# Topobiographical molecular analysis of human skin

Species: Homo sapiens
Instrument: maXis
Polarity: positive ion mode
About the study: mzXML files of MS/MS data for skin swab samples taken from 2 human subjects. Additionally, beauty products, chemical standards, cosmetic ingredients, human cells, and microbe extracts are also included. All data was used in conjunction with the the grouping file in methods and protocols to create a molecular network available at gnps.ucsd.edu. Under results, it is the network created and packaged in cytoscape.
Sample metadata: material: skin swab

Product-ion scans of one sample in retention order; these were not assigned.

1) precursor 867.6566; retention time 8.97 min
(173.153 0.167); (175.132 0.312); (231.193 0.154); (255.229 0.239); (309.282 0.141); (323.246 0.120); (440.312 0.120); (460.279 0.158); (708.648 0.124); (803.523 0.154); (864.589 0.158); (865.674 0.150); (865.715 0.150); (867.655 1.000)

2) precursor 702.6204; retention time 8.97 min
(163.075 0.108); (173.150 0.123); (222.132 0.084); (307.257 0.144); (309.277 0.429); (310.279 0.150); (311.290 0.108); (360.759 0.099); (365.135 1.000); (372.111 0.090); (403.246 0.093); (663.466 0.087); (686.587 0.099); (702.619 0.448)

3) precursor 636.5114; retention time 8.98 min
(121.101 0.162); (201.162 0.146); (283.263 0.275); (284.264 0.166); (295.185 0.198); (395.365 0.943); (396.371 0.259); (413.376 1.000); (414.382 0.227); (583.470 0.162); (620.586 0.206); (633.529 0.154); (634.565 0.146); (634.602 0.150)

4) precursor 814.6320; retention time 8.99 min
(105.032 0.317); (111.043 0.245); (155.127 0.293); (177.088 0.287); (365.134 0.317); (473.358 0.258); (577.294 0.210); (652.583 1.000); (653.588 0.377); (654.589 0.270); (811.559 0.198); (812.433 0.270); (812.565 0.204); (813.080 0.353)

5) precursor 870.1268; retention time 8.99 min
(115.109 0.192); (117.089 0.147); (173.151 0.353); (174.163 0.144); (175.126 0.130); (214.151 0.151); (255.228 0.209); (299.243 0.116); (307.264 0.151); (866.513 0.113); (867.656 0.969); (867.728 0.116); (868.155 1.000); (870.135 0.616)

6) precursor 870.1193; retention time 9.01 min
(115.110 0.255); (117.091 0.230); (173.151 0.362); (231.195 0.179); (233.172 0.136); (255.231 0.583); (365.135 0.132); (487.321 0.140); (690.632 0.204); (860.144 0.149); (865.138 0.140); (866.653 0.140); (867.653 1.000); (868.153 0.889)

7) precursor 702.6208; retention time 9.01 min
(177.090 0.146); (307.260 0.127); (309.278 0.505); (310.280 0.229); (311.289 0.207); (365.135 1.000); (397.219 0.105); (443.268 0.269); (503.401 0.116); (645.355 0.171); (663.452 0.146); (699.609 0.127); (700.516 0.116); (702.622 0.854)

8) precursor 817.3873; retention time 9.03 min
(105.031 0.093); (167.107 0.077); (177.088 0.143); (273.174 0.066); (274.184 0.064); (365.135 0.253); (366.142 0.060); (401.218 0.073); (441.204 0.060); (441.276 0.060); (545.227 0.108); (813.589 0.079); (815.582 0.081); (817.395 1.000)

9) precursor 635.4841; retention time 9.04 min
(211.089 0.267); (283.262 0.741); (284.262 0.223); (293.165 0.142); (620.587 0.182); (627.489 0.206); (632.432 0.150); (632.470 0.162); (632.577 0.389); (633.257 0.162); (633.429 0.206); (633.488 0.182); (633.581 0.340); (635.487 1.000)

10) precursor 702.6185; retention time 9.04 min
(95.085 0.085); (105.030 0.129); (150.104 0.132); (163.077 0.138); (177.089 0.188); (309.277 0.721); (310.280 0.213); (365.135 1.000); (378.195 0.125); (561.367 0.091); (685.530 0.151); (700.537 0.091); (700.614 0.110); (702.628 0.483)

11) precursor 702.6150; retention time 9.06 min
(163.076 0.203); (243.176 0.138); (283.256 0.160); (307.258 0.100); (309.276 0.825); (310.281 0.361); (311.298 0.092); (365.135 0.748); (503.392 0.117); (689.530 0.103); (699.531 0.120); (700.512 0.109); (700.911 0.092); (702.621 1.000)

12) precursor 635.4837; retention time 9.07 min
(117.090 0.042); (173.151 0.069); (233.178 0.069); (269.718 0.055); (283.263 0.247); (284.264 0.100); (626.973 0.165); (627.475 0.130); (627.975 0.076); (632.579 0.125); (633.411 0.082); (633.462 0.060); (633.582 0.190); (635.486 1.000)

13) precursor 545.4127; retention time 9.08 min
(111.087 0.102); (144.141 0.071); (217.152 0.078); (237.155 0.071); (246.127 0.085); (253.221 0.078); (256.235 0.074); (261.145 0.088); (277.220 0.088); (283.264 0.071); (337.105 0.078); (543.408 0.110); (543.510 0.074); (545.414 1.000)

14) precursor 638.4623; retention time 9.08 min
(115.110 0.078); (173.152 0.275); (231.199 0.084); (233.174 0.103); (241.197 0.092); (269.725 0.094); (293.174 0.075); (301.213 0.088); (626.978 0.117); (627.476 0.124); (635.489 0.868); (635.990 1.000); (636.489 0.501); (638.466 0.795)

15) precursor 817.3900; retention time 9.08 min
(177.089 0.132); (183.101 0.076); (274.170 0.078); (365.132 0.107); (366.131 0.078); (442.208 0.064); (578.297 0.078); (617.295 0.076); (652.583 0.087); (653.599 0.118); (801.442 0.076); (815.553 0.091); (815.626 0.085); (817.399 1.000)

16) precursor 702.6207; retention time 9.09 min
(133.090 0.119); (175.131 0.089); (267.163 0.089); (309.277 1.000); (310.277 0.448); (311.294 0.134); (365.136 0.924); (391.255 0.104); (685.590 0.122); (699.542 0.124); (700.024 0.086); (700.508 0.134); (700.541 0.139); (702.620 0.592)

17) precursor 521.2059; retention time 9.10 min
(105.037 0.463); (106.031 0.328); (107.051 0.343); (145.116 0.299); (177.088 0.343); (178.094 0.343); (243.095 0.373); (247.173 0.388); (278.286 0.328); (283.264 0.373); (490.423 0.313); (518.499 0.299); (519.273 0.299); (519.402 1.000)

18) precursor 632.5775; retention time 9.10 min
(115.110 0.182); (117.091 0.135); (173.151 0.426); (175.130 0.227); (231.192 0.411); (233.171 0.217); (269.721 0.229); (270.222 0.209); (283.260 1.000); (284.265 0.177); (291.218 0.150); (626.980 0.202); (627.480 0.185); (632.578 0.328)

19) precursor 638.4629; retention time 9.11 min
(115.112 0.061); (173.152 0.169); (231.197 0.114); (233.175 0.047); (299.240 0.052); (626.975 0.201); (627.473 0.117); (628.480 0.059); (629.451 0.046); (629.949 0.067); (635.486 0.818); (635.989 0.888); (636.490 0.346); (638.466 1.000)

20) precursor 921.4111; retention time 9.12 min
(177.090 0.182); (247.932 0.066); (259.932 0.067); (339.939 0.067); (451.951 0.087); (453.949 0.132); (543.971 0.059); (545.226 0.071); (565.963 0.091); (677.978 0.233); (789.988 0.267); (790.997 0.064); (800.383 0.064); (921.424 1.000)

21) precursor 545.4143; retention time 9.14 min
(121.108 0.098); (150.060 0.102); (163.111 0.094); (167.076 0.090); (181.156 0.094); (246.155 0.086); (261.142 0.137); (267.221 0.086); (283.256 0.090); (385.332 0.090); (527.410 0.086); (543.381 0.161); (543.484 0.122); (545.414 1.000)

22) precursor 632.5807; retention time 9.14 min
(115.110 0.308); (173.151 0.775); (231.194 0.374); (269.717 0.383); (283.261 1.000); (284.266 0.296); (289.237 0.207); (290.242 0.183); (298.741 0.350); (405.317 0.344); (433.350 0.266); (626.973 0.266); (627.480 0.243); (632.577 0.437)

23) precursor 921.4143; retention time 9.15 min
(105.031 0.150); (123.043 0.084); (177.088 0.208); (246.919 0.090); (247.933 0.107); (321.930 0.132); (341.931 0.081); (377.201 0.086); (453.943 0.126); (545.231 0.105); (565.962 0.164); (677.972 0.313); (789.991 0.290); (921.422 1.000)

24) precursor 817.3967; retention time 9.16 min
(105.036 0.069); (177.091 0.132); (201.110 0.078); (365.134 0.167); (399.166 0.061); (495.253 0.079); (545.236 0.063); (696.363 0.050); (813.545 0.051); (814.637 0.116); (815.068 0.051); (815.568 0.079); (815.654 0.050); (817.397 1.000)

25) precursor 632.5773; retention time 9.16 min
(173.152 0.335); (195.121 0.099); (231.194 0.160); (269.721 0.132); (283.261 1.000); (284.265 0.148); (290.238 0.087); (298.738 0.191); (327.759 0.126); (349.259 0.124); (405.318 0.128); (626.987 0.142); (627.475 0.101); (632.585 0.298)

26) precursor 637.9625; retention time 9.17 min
(115.111 0.101); (117.090 0.081); (173.153 0.121); (214.153 0.061); (295.188 0.128); (330.234 0.072); (623.480 0.062); (626.977 0.100); (627.478 0.125); (627.967 0.100); (629.445 0.076); (635.488 0.726); (635.988 0.483); (637.964 1.000)

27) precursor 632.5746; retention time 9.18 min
(115.111 0.121); (117.088 0.107); (173.154 0.193); (231.193 0.088); (234.175 0.078); (261.706 0.092); (269.721 0.179); (283.262 1.000); (284.265 0.248); (289.238 0.094); (298.736 0.090); (434.363 0.074); (615.554 0.127); (632.582 0.411)

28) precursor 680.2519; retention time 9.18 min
(283.262 0.185); (284.262 0.086); (285.263 0.048); (337.103 0.396); (338.107 0.120); (339.120 0.065); (365.134 1.000); (366.137 0.214); (367.144 0.054); (478.368 0.040); (676.606 0.085); (677.498 0.044); (677.610 0.102); (678.597 0.061)

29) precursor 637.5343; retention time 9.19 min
(115.110 0.482); (173.153 0.742); (175.129 0.195); (185.130 0.138); (214.155 0.346); (231.193 0.221); (233.175 0.190); (243.174 0.240); (291.218 0.148); (295.191 0.174); (301.217 0.156); (635.494 0.167); (635.983 0.195); (637.536 1.000)

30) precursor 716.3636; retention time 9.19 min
(105.032 0.214); (123.043 0.118); (177.090 1.000); (178.094 0.217); (281.246 0.118); (283.262 0.145); (377.197 0.469); (495.259 0.096); (505.239 0.190); (577.298 0.153); (699.327 0.105); (714.380 0.137); (714.528 0.113); (716.359 0.233)
